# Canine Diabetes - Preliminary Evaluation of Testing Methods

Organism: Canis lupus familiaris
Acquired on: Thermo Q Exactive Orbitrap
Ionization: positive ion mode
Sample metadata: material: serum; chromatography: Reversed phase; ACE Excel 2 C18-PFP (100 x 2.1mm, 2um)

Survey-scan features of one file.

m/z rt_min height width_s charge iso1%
92.006 16.02 1.2e5 8 - -
256.299 16.02 1.1e5 8 - -
315.252 16.03 5.6e5 5 1 21
89.507 16.03 3.3e5 13 - -
111.053 16.03 2.3e5 5 - -
332.278 16.03 1.1e5 3 - -
115.050 16.03 9.8e4 39 - -
269.226 16.05 1.3e5 4 - -
426.357 16.07 3.4e5 7 1 32
255.645 16.07 2.6e5 5 2 29
235.132 16.07 1.5e5 4 2 26
331.283 16.07 1.3e5 5 - -
256.643 16.07 1.1e5 4 - -
255.231 16.07 8.9e4 4 - -
103.086 16.08 5.7e5 14 - -
87.055 16.08 2.7e5 10 - -
389.267 16.08 1.7e5 3 - -
101.034 16.08 1.4e5 7 - -
429.261 16.08 1.2e5 4 - -
370.354 16.08 1.0e5 108 - -
87.092 16.09 2.2e5 9 - -
112.049 16.09 1.4e5 17 - -
131.082 16.09 8.9e4 16 - -
91.008 16.11 3.5e5 8 - -
89.008 16.12 4.0e5 4 - -
127.112 16.13 5.6e5 5 - -
422.289 16.13 1.7e5 4 - -
81.520 16.13 1.7e5 8 - -
101.509 16.13 1.5e5 103 - -
427.244 16.13 1.5e5 5 - -
92.006 16.13 1.2e5 4 - -
114.518 16.14 9.7e4 36 - -
230.005 16.14 8.5e4 15 - -
70.991 16.19 2.0e5 18 - -
81.520 16.19 1.7e5 6 - -
834.596 16.21 1.6e5 19 1 47
780.551 16.22 9.9e5 17 1 50
281.247 16.22 5.0e5 5 1 19
828.550 16.22 4.0e5 5 1 46
804.550 16.22 3.9e5 5 1 49
830.564 16.22 3.3e5 6 1 39
90.977 16.22 2.0e5 92 - -
263.236 16.22 1.7e5 5 1 25
802.535 16.22 1.2e5 5 1 49
341.159 16.22 1.2e5 5 - -
808.582 16.23 1.1e6 130 - -
91.008 16.23 3.6e5 9 - -
832.583 16.23 2.6e5 49 - -
111.054 16.23 1.6e5 9 - -
100.011 16.26 1.5e5 113 - -
92.006 16.26 1.2e5 9 - -
282.278 16.27 7.7e5 6 1 18
100.510 16.29 9.5e5 268 - -
89.008 16.29 4.3e5 6 - -
838.631 16.29 3.3e5 118 - -
425.246 16.29 9.5e4 9 - -
165.091 16.30 3.1e5 22 - -
81.520 16.30 1.5e5 5 - -
423.250 16.32 2.6e5 9 - -
269.226 16.34 7.4e5 5 1 22
769.552 16.35 1.3e5 39 - -
419.748 16.35 9.3e4 32 - -
70.991 16.37 1.9e5 3 - -
160.983 16.37 1.4e5 29 - -
89.507 16.38 3.1e5 10 - -
467.316 16.38 1.5e5 22 1 27
112.049 16.38 1.4e5 32 - -
445.334 16.39 1.4e5 20 - -
427.244 16.39 8.9e4 6 - -
113.518 16.40 4.1e5 249 - -
89.008 16.40 3.8e5 15 - -
140.082 16.40 3.2e5 41 - -
81.520 16.40 1.7e5 21 - -
114.016 16.42 1.1e6 206 - -
70.991 16.43 1.8e5 5 - -
93.503 16.44 9.6e4 86 - -
130.097 16.46 1.0e5 15 - -
113.071 16.47 8.1e5 40 - -
128.118 16.48 4.6e5 20 - -
153.113 16.48 1.7e5 20 - -
142.097 16.48 1.3e5 21 - -
138.066 16.48 8.9e4 83 - -
126.102 16.49 3.7e5 20 - -
111.091 16.49 3.0e5 94 1 5
112.086 16.49 1.9e5 41 - -
115.086 16.49 1.4e5 94 - -
151.097 16.49 1.3e5 46 - -
258.911 16.51 8.4e4 46 - -
81.045 16.52 3.0e5 13 - -
768.549 16.52 2.3e5 45 - -
121.015 16.52 8.5e4 56 - -
407.747 16.53 1.8e5 45 - -
112.050 16.53 1.4e5 7 - -
92.006 16.53 1.1e5 14 - -
114.518 16.53 9.7e4 15 - -
92.503 16.54 3.1e5 63 - -
369.351 16.56 3.3e5 115 - -
431.747 16.56 1.8e5 32 2 58
91.008 16.58 3.7e5 14 - -
731.604 16.58 1.2e5 48 - -
408.746 16.58 9.6e4 45 2 39
90.504 16.59 4.4e5 196 - -
413.265 16.59 1.9e5 7 1 28
421.762 16.59 9.9e4 28 - -
149.023 16.62 2.2e5 8 - -
70.991 16.62 1.9e5 5 - -
89.008 16.63 3.7e5 8 - -
285.645 16.63 1.8e5 7 2 51
286.642 16.63 9.1e4 6 - -
89.507 16.65 3.5e5 19 - -
109.022 16.65 2.7e5 89 - -
432.748 16.66 1.3e5 32 2 37
628.194 16.68 8.3e5 4 1 58
633.148 16.68 1.6e5 3 1 61
223.063 16.68 9.0e4 5 - -
85.076 16.70 7.3e5 4 - -
110.990 16.70 3.5e5 47 - -
111.987 16.70 1.3e5 48 - -
408.249 16.70 1.0e5 45 - -
207.017 16.70 9.3e4 121 - -
89.008 16.72 3.9e5 11 - -
110.991 16.72 3.0e5 8 - -
112.049 16.72 1.4e5 21 - -
93.503 16.72 9.4e4 8 - -
358.367 16.74 4.5e5 7 1 25
144.113 16.74 9.0e4 119 - -
74.060 16.75 4.9e5 106 - -
119.060 16.75 1.8e5 129 - -
794.603 16.75 1.2e5 15 1 66
228.195 16.76 3.6e5 9 1 17
226.179 16.76 1.2e5 3 - -
81.045 16.78 3.0e5 7 - -
114.518 16.78 8.9e4 17 - -
111.519 16.79 8.1e5 4 - -
183.010 16.79 1.1e5 46 - -
102.091 16.79 1.0e5 212 - -
92.006 16.80 1.3e5 17 - -
839.634 16.81 2.0e5 108 - -
248.170 16.81 2.0e5 87 - -
131.494 16.81 1.1e5 23 - -
139.988 16.83 7.2e5 205 1 4
89.507 16.83 3.9e5 5 - -
91.008 16.83 3.6e5 8 - -
325.936 16.83 1.2e5 40 1 34
116.524 16.83 1.1e5 35 - -
125.082 16.84 6.4e5 109 1 7
111.066 16.84 2.7e5 19 - -
108.081 16.84 2.0e5 18 - -
133.075 16.84 1.4e5 20 - -
142.991 16.84 1.3e5 122 - -
145.954 16.84 1.2e5 48 - -
139.097 16.84 1.2e5 19 - -
147.091 16.84 8.6e4 17 - -
74.060 16.85 5.5e5 8 - -
123.091 16.85 3.7e5 34 - -
81.045 16.85 3.4e5 8 - -
94.065 16.85 1.8e5 26 - -
70.991 16.85 1.7e5 12 - -
138.541 16.85 1.4e5 22 - -
104.107 16.85 1.2e5 25 - -
162.102 16.85 1.1e5 19 - -
130.035 16.85 8.5e4 24 - -
160.087 16.86 8.5e4 12 - -
92.503 16.88 2.7e5 13 - -
230.139 16.88 1.4e5 46 - -
134.529 16.89 4.1e5 23 - -
181.014 16.89 2.5e5 76 - -
93.503 16.89 1.1e5 14 - -
114.091 16.89 1.0e5 21 - -
176.952 16.89 8.3e4 102 - -
152.046 16.90 1.5e5 22 - -
141.528 16.90 1.4e5 103 - -
72.081 16.90 1.2e5 22 - -
429.372 16.92 3.8e5 23 - -
103.955 16.92 1.8e5 30 - -
699.595 16.92 1.7e5 42 - -
102.066 16.92 1.7e5 22 - -
134.032 16.92 1.6e5 24 - -
721.576 16.92 1.5e5 60 - -
174.956 16.92 1.4e5 103 - -
119.089 16.92 1.2e5 39 - -
442.406 16.92 1.1e5 19 - -
230.004 16.92 1.1e5 25 - -
89.507 16.93 3.5e5 5 - -
91.008 16.93 3.4e5 5 - -
89.008 16.93 3.2e5 7 - -
367.335 16.93 1.4e5 21 - -
217.979 16.93 1.1e5 36 - -
447.382 16.93 8.6e4 10 - -
111.519 16.94 7.4e5 8 - -
102.074 16.94 4.5e5 28 - -
81.520 16.94 1.7e5 8 - -
71.060 16.94 1.4e5 57 - -
100.076 16.94 8.6e4 25 - -
227.015 16.95 1.6e5 22 - -
226.180 16.95 9.5e4 4 - -
225.134 16.95 8.7e4 32 - -
140.068 16.97 5.8e5 22 1 8
91.005 16.97 1.3e5 5 - -
244.190 16.97 1.2e5 4 - -
111.988 16.97 1.1e5 7 - -
190.978 16.97 9.8e4 46 - -
92.006 16.97 9.2e4 9 - -
74.096 16.97 9.1e4 18 - -
165.113 16.98 5.1e5 99 - -
185.989 16.98 3.5e5 46 - -
143.081 16.98 3.0e5 145 - -
757.556 16.98 2.6e5 12 - -
794.612 16.98 2.1e5 12 1 49
182.022 16.98 1.9e5 21 - -
833.586 16.98 1.3e5 50 - -
330.203 16.98 1.2e5 25 - -
137.107 16.98 1.2e5 22 - -
105.953 16.98 8.4e4 26 - -
177.113 16.99 1.5e5 107 - -
74.060 17.01 6.8e5 10 1 3
175.098 17.01 2.3e5 3 - -
127.086 17.01 1.4e5 5 - -
76.039 17.01 1.1e5 6 - -
83.081 17.01 1.1e5 4 - -
123.055 17.02 8.7e5 4 - -
108.056 17.02 5.8e5 8 - -
152.082 17.02 5.3e5 6 - -
154.097 17.02 3.6e5 5 1 8
84.044 17.02 3.3e5 6 - -
200.093 17.02 3.0e5 6 - -
97.052 17.02 2.7e5 4 - -
181.108 17.02 2.6e5 5 - -
114.068 17.02 2.2e5 4 - -
139.074 17.02 2.2e5 7 - -
119.081 17.02 1.7e5 19 - -
80.049 17.02 1.7e5 6 - -
150.102 17.02 1.3e5 24 - -
86.060 17.02 1.2e5 6 - -
146.071 17.02 1.1e5 10 - -
188.093 17.02 1.1e5 6 - -
83.080 17.02 9.3e4 24 - -
115.075 17.02 8.2e4 9 - -
136.087 17.03 1.0e6 6 - -
148.087 17.03 9.9e5 6 - -
97.076 17.03 8.0e5 7 1 5
82.048 17.03 8.0e5 3 - -
159.066 17.03 3.1e5 6 - -
135.066 17.03 2.4e5 10 - -
166.085 17.03 2.3e5 5 - -
147.066 17.03 2.3e5 6 - -
191.092 17.03 2.2e5 5 - -
141.066 17.03 1.4e5 6 - -
83.041 17.03 1.4e5 11 - -
94.040 17.03 1.3e5 11 - -
110.084 17.03 1.1e5 4 - -
72.068 17.03 9.7e4 4 - -
214.108 17.03 8.3e4 6 - -
233.126 17.03 8.2e4 4 - -
166.097 17.04 8.8e5 117 - -
151.074 17.04 8.7e5 5 - -
110.047 17.04 8.1e5 5 - -
100.063 17.04 6.5e5 6 - -
165.089 17.04 5.5e5 5 - -
109.063 17.04 4.5e5 6 - -
138.102 17.04 4.3e5 7 - -
215.116 17.04 3.2e5 5 - -
189.113 17.04 3.2e5 6 - -
136.050 17.04 3.2e5 6 - -
150.090 17.04 2.1e5 5 - -
109.040 17.04 1.8e5 6 - -
100.052 17.04 1.8e5 5 - -
173.082 17.04 1.5e5 7 - -
161.094 17.04 1.3e5 3 - -
129.065 17.04 1.1e5 6 - -
199.085 17.04 1.0e5 5 - -
206.116 17.05 6.5e5 6 1 9
229.131 17.05 5.5e5 5 1 16
188.105 17.05 5.1e5 6 - -
137.094 17.05 2.2e5 11 - -
194.116 17.05 2.2e5 6 - -
115.050 17.05 2.0e5 8 - -
79.042 17.05 1.1e5 5 - -
134.060 17.05 9.4e4 9 - -
85.076 17.05 8.1e4 8 - -
111.079 17.07 1.0e6 6 1 5
111.055 17.07 7.5e5 9 - -
220.119 17.07 7.1e5 7 1 9
243.134 17.07 6.2e5 8 - -
137.082 17.07 5.8e5 7 1 4
225.097 17.07 1.7e5 6 - -
148.074 17.07 1.4e5 12 - -
248.113 17.07 1.2e5 6 - -
85.052 17.07 1.2e5 8 - -
175.086 17.07 1.1e5 7 - -
106.040 17.07 1.0e5 8 - -
82.042 17.08 2.3e5 8 - -
177.102 17.08 1.9e5 9 - -
122.067 17.08 1.5e5 9 - -
106.052 17.08 1.2e5 9 - -
97.040 17.09 1.5e5 12 - -
203.112 17.10 5.2e5 8 - -
190.108 17.10 3.6e5 9 - -
180.089 17.10 1.4e5 10 - -
166.061 17.10 1.3e5 9 - -
108.099 17.10 1.1e5 4 - -
168.089 17.10 8.4e4 8 - -
92.037 17.15 9.4e5 10 - -
166.108 17.15 1.0e5 7 - -
134.071 17.16 9.4e5 12 - -
122.059 17.16 3.2e5 10 - -
150.079 17.16 3.1e5 8 1 4
162.079 17.16 2.9e5 11 1 8
136.076 17.16 2.7e5 10 - -
150.066 17.16 2.1e5 6 - -
123.042 17.16 2.1e5 8 - -
207.087 17.16 8.4e4 8 - -
153.077 17.17 8.6e4 7 - -
123.117 17.19 1.2e5 4 - -
84.068 17.31 2.7e5 9 1 4
86.024 17.31 1.1e5 3 - -
